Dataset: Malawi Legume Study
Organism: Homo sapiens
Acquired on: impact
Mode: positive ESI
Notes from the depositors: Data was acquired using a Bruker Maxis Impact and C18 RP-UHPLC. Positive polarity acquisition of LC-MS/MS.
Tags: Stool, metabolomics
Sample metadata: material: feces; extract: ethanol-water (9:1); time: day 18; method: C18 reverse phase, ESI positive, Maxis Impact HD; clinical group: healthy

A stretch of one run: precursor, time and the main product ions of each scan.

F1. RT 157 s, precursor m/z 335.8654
strong (>30%): 86.1004 110.0699 128.0548 192.0814 210.1045 227.1184 271.1632 281.1839 282.8303 331.2205

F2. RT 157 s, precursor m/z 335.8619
strong (>30%): 77.0455 86.1002 181.1098 192.0796 193.0874 221.0964 229.1608 295.1793 330.1149 333.7001

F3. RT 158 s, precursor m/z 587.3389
strong (>30%): 101.0753 118.0882 201.1250 339.1672 357.1765 470.2622 587.3324
medium (5-30%): 183.1155 359.2282 471.2696

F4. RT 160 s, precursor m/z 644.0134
strong (>30%): 644.0094
medium (5-30%): 180.0743 266.9103 300.9989 342.0604 353.9573 454.1540 507.5431 526.5566 641.0128

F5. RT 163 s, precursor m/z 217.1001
strong (>30%): 217.0993
medium (5-30%): 184.0683 189.1001 199.0888
weak (<5%): 110.9812 120.0426 172.0827 182.1582 195.0239 195.0630

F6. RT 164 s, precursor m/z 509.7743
strong (>30%): 187.1088
medium (5-30%): 120.0886 197.1272 254.1126 319.1508 335.0730 414.2034 477.2355 505.2271 508.2565

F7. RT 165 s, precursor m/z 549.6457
strong (>30%): 120.0850 549.6459
medium (5-30%): 187.1162 191.1226 215.1389 337.2021 419.9168 480.1685 509.2723 547.2834

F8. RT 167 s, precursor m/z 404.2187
strong (>30%): 279.1375 280.1427 404.2196
medium (5-30%): 192.0878 203.1129 281.1513 368.9999 374.2032 402.2077 402.6547

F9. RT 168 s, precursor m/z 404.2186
strong (>30%): 280.1436 402.2077 404.2185
medium (5-30%): 86.1047 98.0648 192.1016 196.1032 219.0731 262.1351 281.1464

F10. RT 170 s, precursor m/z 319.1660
strong (>30%): 319.1690
medium (5-30%): 124.0812 149.1166 150.0979 196.1003 275.1265 285.9737 291.0948 292.7201 301.1622

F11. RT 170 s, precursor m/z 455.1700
strong (>30%): 332.0990
medium (5-30%): 129.1069 132.1022 259.1635 279.1766 314.0828 333.1041 383.1036 412.2191 453.1973

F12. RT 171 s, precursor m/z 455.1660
strong (>30%): 332.0990
medium (5-30%): 165.0873 228.0802 331.1113 333.1042 333.1732 411.9788 412.1582 453.1841 455.1620

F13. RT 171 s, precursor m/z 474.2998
strong (>30%): 215.1423 231.1705 243.1367 342.2059
medium (5-30%): 86.1012 197.1302 216.1455 232.1779 324.1910 343.2054

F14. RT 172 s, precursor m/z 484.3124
strong (>30%): 215.1400
medium (5-30%): 144.0708 205.0197 216.1393 270.1781 312.0683 385.0981 389.0806 438.1715 453.6703

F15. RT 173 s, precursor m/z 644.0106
strong (>30%): 644.0092
medium (5-30%): 85.0323 155.0492 181.9548 185.0464 237.0992 543.3733 550.6633 622.0322 641.0016

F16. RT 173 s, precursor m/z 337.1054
strong (>30%): 337.1078
medium (5-30%): 86.0876 86.1040 223.1077 224.2488 273.1551 304.0163 310.1711 312.9128 332.2144

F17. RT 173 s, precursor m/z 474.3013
strong (>30%): 215.1405 231.1733 243.1361 342.2032
medium (5-30%): 132.1051 216.1431 324.1957 343.2021 472.3110 474.2984

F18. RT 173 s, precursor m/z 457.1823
strong (>30%): 332.0991
medium (5-30%): 164.0748 228.0781 314.0858 333.1028 457.1859
weak (<5%): 86.0991 136.0792 172.0849 331.1709

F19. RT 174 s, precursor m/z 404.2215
strong (>30%): 279.1300 280.1396
medium (5-30%): 183.1552 197.0958 205.0907 281.1441 287.7326 317.1925 376.3985 402.1988

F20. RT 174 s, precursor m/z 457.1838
strong (>30%): 332.0999
medium (5-30%): 164.0729 203.1608 228.0793 271.0831 314.0881 333.1025 457.1834
weak (<5%): 136.0807 297.0576

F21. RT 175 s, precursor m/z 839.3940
strong (>30%): 839.3914
medium (5-30%): 221.1283 249.1229 332.1560 350.1672 351.1581 361.1633 536.2438 637.2897 638.2974

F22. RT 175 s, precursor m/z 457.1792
strong (>30%): 332.0979
medium (5-30%): 154.0985 164.0719 181.1065 209.0915 243.0807 314.0916 333.1064 355.8030 416.0921

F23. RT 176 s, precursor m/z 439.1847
strong (>30%): 439.1849
medium (5-30%): 185.1349 201.0590 263.0677 282.0919 417.6645 422.1663 423.1674 430.6868 437.2655

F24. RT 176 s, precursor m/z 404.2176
strong (>30%): 280.1458 404.2189
medium (5-30%): 159.0964 180.1031 187.1500 262.1353 279.1338 316.8623 375.0160 395.8753

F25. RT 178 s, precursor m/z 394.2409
strong (>30%): 120.0830 229.1564 328.6900 394.2362
medium (5-30%): 129.1080 185.0949 313.1877 329.1938 350.7256 371.2255

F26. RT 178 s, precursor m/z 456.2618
strong (>30%): 154.1004 180.1025 332.1008
medium (5-30%): 86.1028 124.0810 136.0920 181.1042 228.0772 303.1707 454.2173

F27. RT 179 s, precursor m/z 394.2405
strong (>30%): 229.1570 328.6936 350.7246 394.2412
medium (5-30%): 84.0869 129.1050 157.0978 226.1558 230.1620 314.6986

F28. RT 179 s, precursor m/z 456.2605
strong (>30%): 154.1007
medium (5-30%): 86.1013 140.0714 180.1029 185.0975 187.1512 304.1764 332.0894 419.1772 441.2428

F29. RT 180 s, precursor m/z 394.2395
strong (>30%): 229.1571 328.6979 394.2442
medium (5-30%): 129.1092 226.1580 266.1683 295.1813 314.6885 329.1974 350.7322

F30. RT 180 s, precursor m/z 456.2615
strong (>30%): 154.0996
medium (5-30%): 95.0644 155.1022 180.1035 202.1024 303.1691 332.0933 432.9801
weak (<5%): 130.1180 362.3881

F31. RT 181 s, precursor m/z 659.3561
strong (>30%): 229.1564 659.3598
medium (5-30%): 129.1045 147.0777 157.0634 200.1033 226.1586 333.1432 452.2509 650.8604

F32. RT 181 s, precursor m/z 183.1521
strong (>30%): 156.1421 183.1507
medium (5-30%): 83.0535 95.0188 97.9740 100.0786 126.0935 141.9621 157.1448 159.9733

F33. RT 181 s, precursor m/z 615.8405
strong (>30%): 229.1589 289.9460 615.8420
medium (5-30%): 129.1036 185.0970 226.1555 274.9319 287.9500 475.9915 493.8098

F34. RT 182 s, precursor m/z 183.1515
strong (>30%): 156.1409 183.1518
medium (5-30%): 97.9738 157.1367 159.9744
weak (<5%): 85.0688 131.9801 136.1130 141.9582 153.0555

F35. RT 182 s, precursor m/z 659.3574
strong (>30%): 226.1553 229.1572 659.3636
medium (5-30%): 173.1330 175.0762 227.1589 228.1048 286.1395 333.1425 472.2989

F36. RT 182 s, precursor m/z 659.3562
strong (>30%): 229.1563 659.3551
medium (5-30%): 175.0755 182.1030 226.1580 228.1000 325.2244 333.1379 334.1464 436.9998

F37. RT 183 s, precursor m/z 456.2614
strong (>30%): 154.1005
medium (5-30%): 95.0638 121.0874 124.0787 140.0719 180.1039 229.1056 331.1701 332.1016 385.4146

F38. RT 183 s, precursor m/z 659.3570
strong (>30%): 659.3574
medium (5-30%): 147.0784 175.0719 226.1547 228.1022 229.1575 246.1110 333.1469 376.2281 493.2924

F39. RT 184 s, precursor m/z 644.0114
strong (>30%): 644.0159
medium (5-30%): 323.0968 323.1233 340.1386 462.4982 468.7420 496.0820 602.0490 641.3525 641.9965

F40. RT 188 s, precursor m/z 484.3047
strong (>30%): 484.2997
medium (5-30%): 156.0812 160.0433 309.9972 381.1014 431.3119 438.2922 443.3317 459.6550 481.2758

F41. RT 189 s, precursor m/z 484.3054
strong (>30%): 484.3011
medium (5-30%): 110.0751 326.1399 413.3214 431.3131 437.4623 438.3004 439.3047 451.3020 482.2672

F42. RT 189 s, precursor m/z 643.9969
strong (>30%): 93.0809 301.1571 325.1232 456.1444 465.6536 485.2380 610.3956 620.3776 640.4038 641.9194

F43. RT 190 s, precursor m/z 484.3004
strong (>30%): 484.3043
medium (5-30%): 110.0739 174.0840 317.3506 359.2104 398.2555 412.1966 451.1257 459.4600 481.2241

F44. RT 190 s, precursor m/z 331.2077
strong (>30%): 173.0518 182.1111 206.1159 247.0932 251.1215 252.2444 285.1050 293.2299 304.2102 329.1961

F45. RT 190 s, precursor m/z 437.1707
strong (>30%): 420.1471 437.1751
medium (5-30%): 253.1332 303.1725 304.1698 321.0675 356.8136 378.0981 379.0963 420.0989

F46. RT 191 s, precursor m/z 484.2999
strong (>30%): 484.3063
medium (5-30%): 86.1010 110.0783 156.0787 162.0568 180.1024 345.1630 357.1868 438.2987 482.2702

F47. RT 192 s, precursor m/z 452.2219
strong (>30%): 180.1038 303.1701
medium (5-30%): 121.0923 124.0784 181.1100 237.1023 283.0994 304.1617 436.7100 444.0137

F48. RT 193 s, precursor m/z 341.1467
strong (>30%): 325.1545 341.1511
medium (5-30%): 102.0603 136.0800 202.0893 217.0723 316.9238 332.1404 339.1363 339.1886

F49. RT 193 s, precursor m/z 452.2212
strong (>30%): 180.1043 303.1706
medium (5-30%): 120.0866 124.0786 181.1108 301.1496 304.1711 329.1628 375.1205 376.8887

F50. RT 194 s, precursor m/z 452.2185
strong (>30%): 180.1046 303.1725
medium (5-30%): 124.0772 134.0958 181.0989 304.1747 401.0778 406.1863 406.9935 415.2025

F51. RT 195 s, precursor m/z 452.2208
strong (>30%): 180.1051 303.1723
medium (5-30%): 124.0783 181.1021 301.1606 304.1768 305.1780
weak (<5%): 303.1207 370.1332 450.2125

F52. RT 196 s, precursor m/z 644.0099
strong (>30%): 644.0084
medium (5-30%): 181.1239 269.1110 271.0598 351.0542 452.1733 533.1675 602.0157 641.8099 642.3025

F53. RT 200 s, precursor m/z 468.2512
strong (>30%): 344.1791 466.2917 468.2468
medium (5-30%): 122.0638 267.9965 269.1269 271.1452 317.1423 336.1355 466.2392

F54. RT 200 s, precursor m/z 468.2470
strong (>30%): 344.1714 468.2476
medium (5-30%): 166.0783 271.1519 285.1598 343.1634 345.1833 465.7450 466.2284 466.2829

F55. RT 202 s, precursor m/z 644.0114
strong (>30%): 644.0082
medium (5-30%): 120.0837 180.1051 251.1381 330.1297 372.0459 539.5281 561.6866 603.0281 640.9949

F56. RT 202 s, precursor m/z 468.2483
strong (>30%): 344.1753 466.2912 468.2479
medium (5-30%): 156.0832 211.1216 249.1554 271.1429 285.1660 286.1631 343.1672

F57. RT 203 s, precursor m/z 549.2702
strong (>30%): 180.1059 303.1747 304.1705
medium (5-30%): 89.0639 154.0969 181.1104 283.0315 451.2222 525.0527 537.1837

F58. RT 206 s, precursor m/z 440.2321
strong (>30%): 360.2751
medium (5-30%): 85.0347 125.0883 303.1694 304.0914 360.2072 361.2956 396.4184 419.1145 438.2140

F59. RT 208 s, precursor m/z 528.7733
strong (>30%): 528.7716
medium (5-30%): 143.0872 180.1074 285.1365 293.0547 377.1805 494.2494 519.7748 526.2708 526.3060

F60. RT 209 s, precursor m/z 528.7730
strong (>30%): 528.7730
medium (5-30%): 180.1080 211.1525 243.1845 313.1281 380.2939 402.0813 435.9180 464.6904 488.6629

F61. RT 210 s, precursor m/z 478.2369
strong (>30%): 180.1062 206.1199
medium (5-30%): 95.0680 120.0837 182.1070 303.1686 304.1730 353.1510 354.1597 478.2351

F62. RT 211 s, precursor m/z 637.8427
strong (>30%): 229.1553 583.3018
medium (5-30%): 120.0856 130.0709 186.0864 226.1183 230.1602 345.1423 545.3068 622.0306

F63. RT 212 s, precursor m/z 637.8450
strong (>30%): 229.1562 230.1573
medium (5-30%): 226.1216 229.1245 333.1548 443.2605 523.7744 545.3137 583.3085 637.8430

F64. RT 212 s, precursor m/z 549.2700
strong (>30%): 180.1029 303.1724 424.1941
medium (5-30%): 86.1028 124.0806 181.1045 199.0874 245.0903 513.7819 517.1165

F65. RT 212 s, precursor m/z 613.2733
strong (>30%): 298.1090
medium (5-30%): 254.1205 272.1326 299.1155 306.1539 456.2462 488.1876 593.2949 610.3693 613.2737

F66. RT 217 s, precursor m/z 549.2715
strong (>30%): 180.1061 245.0956 303.1714 424.1889
medium (5-30%): 181.1072 199.0911 304.1767 406.1802 425.1838 549.2701

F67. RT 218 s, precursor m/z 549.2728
strong (>30%): 180.1056 303.1684 424.1837 547.3062
medium (5-30%): 245.0957 246.0957 301.1552 425.1917 426.1907 547.3600

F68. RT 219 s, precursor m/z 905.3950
strong (>30%): 905.3968
medium (5-30%): 283.1513 475.1887 484.1900 561.8394 598.2166 611.2571 633.4421 692.1469 755.9002

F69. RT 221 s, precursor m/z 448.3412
strong (>30%): 430.3295
medium (5-30%): 126.0956 229.0878 243.0501 255.2133 269.1088 273.2256 387.1094 411.1671 431.3383

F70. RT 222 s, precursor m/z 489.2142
strong (>30%): 366.1451
medium (5-30%): 155.0939 173.1139 320.1412 348.1368 367.1506 416.7011 442.7102 486.3056 489.2112

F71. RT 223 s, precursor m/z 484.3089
strong (>30%): 484.3046
medium (5-30%): 173.1357 201.1471 233.1428 236.0677 286.9915 331.1814 433.2069 435.9069 482.3191

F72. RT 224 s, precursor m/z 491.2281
strong (>30%): 366.1466 367.1495
medium (5-30%): 320.1379 348.1379 491.2302
weak (<5%): 158.0983 174.0943 306.1290 368.1498

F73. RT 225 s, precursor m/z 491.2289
strong (>30%): 366.1461
medium (5-30%): 367.1487 491.2293
weak (<5%): 174.0907 201.1053 278.1312 306.1209 320.1386 348.1348 368.1497

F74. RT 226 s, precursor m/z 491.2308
strong (>30%): 366.1463
medium (5-30%): 174.0911 348.1368 367.1499 368.1547 491.2286
weak (<5%): 173.0730 251.0841 320.1382 429.2569

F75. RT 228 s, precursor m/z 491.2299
strong (>30%): 366.1458
medium (5-30%): 348.1338 367.1485 491.2282
weak (<5%): 174.0920 306.1223 368.1529

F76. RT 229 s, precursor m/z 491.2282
strong (>30%): 366.1456
medium (5-30%): 367.1484 491.2301
weak (<5%): 306.1226 320.1381 348.1353 368.1493

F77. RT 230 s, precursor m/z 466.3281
strong (>30%): 466.3311
medium (5-30%): 119.0895 122.0706 159.0903 255.1188 318.0932 348.1028 358.1847 406.2419 464.7151

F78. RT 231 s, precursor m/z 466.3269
strong (>30%): 466.3316
medium (5-30%): 86.0991 126.0417 323.1121 341.1441 369.2000 395.2968 407.2874 464.2954 464.7199

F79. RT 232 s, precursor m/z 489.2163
strong (>30%): 365.1370 366.1479 489.2126
medium (5-30%): 125.0845 159.0959 278.1310 293.2104 367.1444 368.1697 486.2448

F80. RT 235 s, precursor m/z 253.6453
strong (>30%): 224.1266 233.1297 242.1349
medium (5-30%): 183.0886 196.0908 203.1050 215.1271 239.0649 241.1313 251.1368

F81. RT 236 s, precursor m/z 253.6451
strong (>30%): 215.1245 224.1280 242.1360
medium (5-30%): 175.1514 177.0931 179.0885 223.1217 233.1326 236.1422 251.1443

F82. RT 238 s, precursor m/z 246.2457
strong (>30%): 246.2444
medium (5-30%): 114.1171 118.0601 147.1223 208.1176 224.1207 228.2368
weak (<5%): 164.0551 180.0912 181.0860

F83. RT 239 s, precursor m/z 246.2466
strong (>30%): 246.2444
medium (5-30%): 106.0985 186.1168 201.0033 207.1615 215.1191 216.8377 228.2300
weak (<5%): 126.0905 175.0022

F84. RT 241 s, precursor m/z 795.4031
strong (>30%): 166.0873 180.1043 189.0705 303.1738 493.2428 593.3281
medium (5-30%): 291.1695 368.1580 494.2470 594.3249

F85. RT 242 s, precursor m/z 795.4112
strong (>30%): 180.1064 303.1718 493.2409
medium (5-30%): 166.0895 189.0667 291.1670 368.1613 494.2455 494.2802 593.3281

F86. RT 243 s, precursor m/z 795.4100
strong (>30%): 166.0896 180.1048 189.0696 303.1715
medium (5-30%): 203.0843 301.1545 493.2471 494.2480 593.3351 594.3416

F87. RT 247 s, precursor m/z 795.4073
strong (>30%): 180.1053 303.1711
medium (5-30%): 166.0894 181.1077 189.0693 291.1760 368.1627 493.2470 494.2445 795.4067

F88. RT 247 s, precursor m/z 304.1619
strong (>30%): 148.0780 166.0869 273.1597
medium (5-30%): 124.0793 125.0848 149.0843 180.1081 205.1199 274.1627 291.1734

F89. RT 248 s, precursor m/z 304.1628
strong (>30%): 148.0789 166.0902 243.1496 273.1617 291.1716
medium (5-30%): 149.0803 150.0585 180.1028 229.1331 274.1649

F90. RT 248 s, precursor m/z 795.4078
strong (>30%): 180.1045 303.1730 493.2452
medium (5-30%): 181.1067 189.0683 291.1726 304.1758 368.1632 491.2321 494.2416

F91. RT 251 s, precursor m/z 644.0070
strong (>30%): 644.0115
medium (5-30%): 166.0930 212.1065 299.0105 351.1168 377.1839 508.8389 602.0226 603.3698 641.7615

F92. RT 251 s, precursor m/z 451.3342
strong (>30%): 159.1216 451.3391
medium (5-30%): 95.0648 136.0889 146.1022 154.1019 180.1071 391.2976 393.7345 399.3245

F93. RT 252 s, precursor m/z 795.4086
strong (>30%): 180.1051 303.1684 368.1588
medium (5-30%): 166.0900 189.0690 203.0857 291.1702 366.1475 493.2408 494.2449

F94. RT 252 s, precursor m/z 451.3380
strong (>30%): 154.0990 451.3398
medium (5-30%): 105.0764 109.1046 211.1513 279.1724 337.2545 355.2696 391.2981 408.3086

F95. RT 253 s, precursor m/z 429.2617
strong (>30%): 429.2654
medium (5-30%): 426.7604 427.2405
weak (<5%): 131.0917 145.1039 201.1788 315.8995 346.1584 415.0959 417.7566

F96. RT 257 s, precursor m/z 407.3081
strong (>30%): 353.2500 371.2565 389.2732
medium (5-30%): 171.1196 213.1630 214.1683 307.2454 354.2480 372.2648 390.2696

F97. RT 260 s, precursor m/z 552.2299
strong (>30%): 413.2365 529.2154 530.2210
medium (5-30%): 201.1689 395.2248 414.2345 431.2478 493.2018 502.3342 511.2057

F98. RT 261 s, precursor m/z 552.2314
strong (>30%): 413.2352 511.2040 529.2151
medium (5-30%): 395.2266 414.2385 431.2489 432.2513 493.1955 494.1988 530.2194

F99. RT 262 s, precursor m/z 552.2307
strong (>30%): 413.2333 529.2130
medium (5-30%): 395.2286 414.2409 431.2469 432.2551 493.1938 511.2031 512.2084 530.2141

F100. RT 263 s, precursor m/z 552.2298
strong (>30%): 413.2376 511.2029 529.2155
medium (5-30%): 395.2279 414.2361 431.2460 432.2509 493.1955 512.2097 530.2130

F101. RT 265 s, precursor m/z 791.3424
strong (>30%): 666.2535 667.2686 791.3396
medium (5-30%): 189.1719 191.0900 344.1812 357.2845 493.2715 529.2112 594.2308

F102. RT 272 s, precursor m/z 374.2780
strong (>30%): 355.2640 356.2668
medium (5-30%): 145.1040 159.1199 199.1506 213.1650 239.1815 245.1554 254.2045 374.2775

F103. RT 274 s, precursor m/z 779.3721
strong (>30%): 365.1383 366.1458 489.2143 490.2113
medium (5-30%): 367.1487 368.1546 487.1971 488.1329 489.1705 601.7662

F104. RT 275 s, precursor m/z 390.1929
strong (>30%): 166.0911 355.2672
medium (5-30%): 145.1069 241.1954 289.1519 291.1696 343.9971 365.1404 366.1391 373.2721

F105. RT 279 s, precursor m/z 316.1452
strong (>30%): 180.1053 240.0552
medium (5-30%): 124.0786 149.0628 181.1135 222.0481 228.0519 258.0648 303.1711 304.1675

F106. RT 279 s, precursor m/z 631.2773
strong (>30%): 365.1395 631.2852
medium (5-30%): 180.1065 222.0463 240.0590 254.0724 303.1709 329.1246 341.1185 347.1264

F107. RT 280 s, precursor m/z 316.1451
strong (>30%): 180.1043 240.0568 303.1706
medium (5-30%): 124.0822 149.0644 181.1081 222.0433 258.0675 304.1760 316.1429

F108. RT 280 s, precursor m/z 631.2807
strong (>30%): 347.1293 365.1391 631.2783
medium (5-30%): 180.1045 254.0689 303.1710 329.1167 506.2014 508.2192 509.2175

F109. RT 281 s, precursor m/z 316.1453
strong (>30%): 180.1040 303.1711
medium (5-30%): 124.0793 178.0554 181.1090 222.0437 240.0552 258.0652 304.1822 316.1456

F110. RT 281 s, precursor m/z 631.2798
strong (>30%): 347.1283 365.1422 631.2808
medium (5-30%): 211.9366 303.1716 329.1226 366.1482 401.1341 506.1968 508.2104

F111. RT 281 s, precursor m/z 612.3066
strong (>30%): 202.0869 313.1538 325.1516
medium (5-30%): 180.1036 303.1719 314.1556 326.1584 365.1375 413.2415 511.2075

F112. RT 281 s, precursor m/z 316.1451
strong (>30%): 180.1052 303.1691
medium (5-30%): 124.0770 134.1001 204.0340 222.0486 224.0626 240.0555 241.0596 258.0688

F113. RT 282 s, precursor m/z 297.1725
strong (>30%): 126.0953 131.0769 154.0791 166.0885 180.1044 235.1350
medium (5-30%): 124.0777 132.0850 166.0603 271.1465

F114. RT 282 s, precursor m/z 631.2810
strong (>30%): 347.1282 365.1407 631.2831
medium (5-30%): 222.0469 240.0589 329.1172 377.1361 400.1344 509.1627 524.2100

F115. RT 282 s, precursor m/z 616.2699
strong (>30%): 313.1530 325.1526 395.2268 413.2357 511.2059 529.2149
medium (5-30%): 172.9456 431.2443 493.1943 512.2057

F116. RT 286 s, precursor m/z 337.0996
strong (>30%): 124.0777 180.1005 303.1697 316.1436
medium (5-30%): 162.0296 183.9157 189.9275 255.1012 308.1188 331.2214

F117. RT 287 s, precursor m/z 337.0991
strong (>30%): 180.1033 240.0560 303.1684
medium (5-30%): 275.1364 300.9449 317.0497 317.1683 319.2418 321.1499 321.2488

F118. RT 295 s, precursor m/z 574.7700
strong (>30%): 563.2635 563.7618
medium (5-30%): 127.0428 171.0013 172.9501 190.9551 203.1780 279.0395 481.0826 564.2645
